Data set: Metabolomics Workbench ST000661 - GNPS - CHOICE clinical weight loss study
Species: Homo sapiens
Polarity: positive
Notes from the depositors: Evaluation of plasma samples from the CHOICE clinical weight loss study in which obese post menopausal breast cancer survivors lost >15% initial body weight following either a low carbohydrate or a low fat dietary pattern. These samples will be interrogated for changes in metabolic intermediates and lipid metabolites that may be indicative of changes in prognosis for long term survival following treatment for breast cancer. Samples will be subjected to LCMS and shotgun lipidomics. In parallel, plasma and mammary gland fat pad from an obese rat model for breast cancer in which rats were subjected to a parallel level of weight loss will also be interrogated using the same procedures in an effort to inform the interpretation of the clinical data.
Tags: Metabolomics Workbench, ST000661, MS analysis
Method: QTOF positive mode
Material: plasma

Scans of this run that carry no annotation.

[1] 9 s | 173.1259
m/z          height
89.0346      9
112.9214     21
113.9494     55
131.0815     100
154.9310     24
154.9783     77
173.1281     60

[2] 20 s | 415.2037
m/z          height
116.9657     4
195.0353     4
234.8949     6
256.9650     28
303.0843     7
355.0693     3
355.1105     2
415.2089     100

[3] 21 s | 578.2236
m/z          height
267.1129     2
269.0941     6
279.1132     4
287.1040     3
295.1071     20
299.1010     7
323.1049     7
341.1131     79
358.1420     4
391.1506     3
409.1450     5
410.1344     11
427.1607     62
542.2013     3
560.2025     4
561.1891     3
561.2103     3
578.2239     100

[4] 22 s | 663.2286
m/z          height
299.1377     6
315.1009     7
325.1138     4
341.1107     7
359.1241     10
417.1945     5
427.1943     6
443.1726     6
444.1782     29
445.1883     69
503.1920     36
503.2153     9
525.8922     5
527.1951     7
545.2015     63
563.2148     43
645.2236     11
663.2307     100

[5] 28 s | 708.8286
m/z          height
136.9431     38
176.8768     19
218.9417     17
234.9187     57
316.9176     73
332.8951     100
332.9241     10
414.8950     32
430.8612     7
430.8853     11
512.8046     32
512.8779     89
528.8369     28
610.7882     4
610.8302     46
610.8553     70
610.9155     9
708.8328     70

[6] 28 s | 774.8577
m/z          height
136.9395     17
218.9425     21
234.9246     15
283.0475     38
285.0534     24
316.9168     24
383.0102     33
479.0043     43
480.9943     35
518.9437     25
578.7802     29
578.8902     24
578.9207     17
578.9678     37
594.8756     17
676.8918     28
676.9628     100
774.8669     54

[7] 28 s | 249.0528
m/z          height
81.0860      4
161.0798     3
166.9532     28
249.0507     100

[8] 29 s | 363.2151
m/z          height
136.9757     8
145.0998     15
159.0800     5
180.9659     5
195.0422     4
243.0100     5
255.1716     13
258.0350     16
279.1789     8
281.0342     15
297.1863     11
302.0141     5
302.0297     10
315.1978     23
345.1872     30
346.0105     58
346.0263     29
363.2133     100

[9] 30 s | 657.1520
m/z          height
345.0524     12
389.0306     41
423.7509     14
553.0371     5
597.1232     16
597.2284     22
621.2060     60
621.2288     48
657.1564     100

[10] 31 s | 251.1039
m/z          height
121.0300     12
121.1043     6
135.0445     15
139.0363     10
149.0244     26
153.0529     41
154.9317     3
165.0670     9
191.1473     8
205.1216     8
209.1181     100
223.9749     25
223.9903     12
233.1168     4
251.1020     53

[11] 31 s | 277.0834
m/z          height
91.0587      1
157.0529     12
217.0246     8
277.0848     100

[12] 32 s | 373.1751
m/z          height
179.1162     50
267.1150     41
271.9368     41
283.1108     42
313.1270     100
332.0493     34

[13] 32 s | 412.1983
m/z          height
115.0736     20
217.0171     46
218.0209     50
352.1897     4
412.1988     100

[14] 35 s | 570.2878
m/z          height
116.9685     13
134.9780     2
195.0361     100
376.2591     2
570.2884     64

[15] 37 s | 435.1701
m/z          height
59.0642      2
82.9904      2
83.0507      4
117.0095     12
129.0131     2
135.0205     2
147.0213     13
147.1155     3
159.0175     3
165.0319     28
183.0410     39
195.0497     3
229.0031     66
302.1946     2
376.2582     38
379.1086     14
417.1710     3
435.1697     100

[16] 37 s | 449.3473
m/z          height
74.0983      11
116.9682     3
170.1288     6
195.0291     4
297.1290     7
312.1650     11
329.0573     8
376.2575     50
393.0848     23
413.3063     6
431.0462     2
449.3508     100

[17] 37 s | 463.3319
m/z          height
88.0775      17
191.1071     4
195.0355     13
243.1399     3
376.2570     100
386.1664     3
403.0710     7
463.3272     87

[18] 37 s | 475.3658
m/z          height
100.1127     10
195.0345     2
292.2014     3
293.1878     2
302.1803     3
307.1892     3
375.0597     4
376.2592     72
376.2842     6
394.3031     2
415.2104     27
433.2229     2
457.2859     2
458.3358     5
475.3620     100

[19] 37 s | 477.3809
m/z          height
101.0727     4
101.1110     3
102.1295     40
193.0935     2
195.0340     3
293.1824     1
302.1848     3
376.2598     41
378.2663     10
378.2970     3
417.1523     6
436.1778     1
459.3204     4
475.8599     8
477.3781     100

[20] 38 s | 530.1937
m/z          height
190.0837     2
239.0856     1
295.1037     4
314.0968     3
326.1059     3
341.1125     43
342.0927     5
395.1256     1
402.1864     1
409.1306     5
409.1429     2
423.1505     2
471.1578     4
484.2037     4
494.1755     3
502.1962     1
512.1779     11
530.1905     100

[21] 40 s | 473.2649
m/z          height
59.0638      32
116.9676     1
195.0361     6
217.0252     1
232.9830     1
236.9372     1
266.9485     1
279.0935     4
390.9654     2
413.0889     2
413.1623     1
432.1774     2
432.2057     1
455.3048     1
473.2639     100

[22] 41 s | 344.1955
m/z          height
59.0644      100
85.0302      84
98.9841      12
143.0486     6
144.1013     10
171.0402     4
183.1732     11
201.0576     17
251.0007     6
285.2066     41
286.1435     43
291.2329     4
302.9498     5
309.2428     11
327.0083     5
327.0792     47
327.2019     7
344.1959     60

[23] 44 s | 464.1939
m/z          height
161.0717     4
165.0297     5
165.0395     5
259.0110     5
270.1393     7
297.1228     5
335.0413     12
353.1903     14
383.9733     5
391.1092     52
391.1425     8
408.1192     4
445.9392     3
447.1697     100
447.2068     77
464.1953     8

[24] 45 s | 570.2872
m/z          height
116.9689     12
134.9788     3
195.0362     100
376.2612     2
570.2878     79

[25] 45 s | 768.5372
m/z          height
376.2599     100
393.2865     57
751.5121     10
768.5435     21

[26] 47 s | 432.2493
m/z          height
116.9677     7
119.0870     11
175.0161     22
195.0407     19
227.0503     6
237.0781     19
238.0890     9
331.1324     100
331.1560     11
387.1945     99
387.2168     7
387.2318     7
390.9701     12
391.1684     57
396.2973     7
415.2058     5
415.2153     15
432.2490     73

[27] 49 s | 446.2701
m/z          height
59.0656      100
60.0635      15
60.0702      5
60.0772      4
175.0153     4
195.0326     7
215.1217     12
231.0752     10
331.1322     53
361.2554     22
367.9900     9
387.1954     84
405.2284     20
428.3199     12
428.9062     10
429.1976     10
429.2498     36

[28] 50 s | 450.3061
m/z          height
59.0646      4
195.0379     8
199.1084     2
338.0229     4
378.2115     2
390.0412     2
393.0893     2
394.0910     15
409.1764     100
432.3208     2
433.1601     18

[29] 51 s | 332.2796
m/z          height
83.0866      5
95.0879      12
107.0879     13
109.1021     7
111.0826     5
119.0866     8
125.0954     6
135.1181     61
149.0599     10
149.1313     9
153.1265     25
167.1408     7
191.1779     100
207.0324     9
209.1902     16
297.2450     21
315.1813     6
332.2780     12

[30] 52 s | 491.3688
m/z          height
193.0861     4
195.0297     31
195.0455     9
343.2535     12
369.0043     12
393.0859     26
429.0774     60
437.3406     7
455.3591     55
456.3141     28
491.3645     100
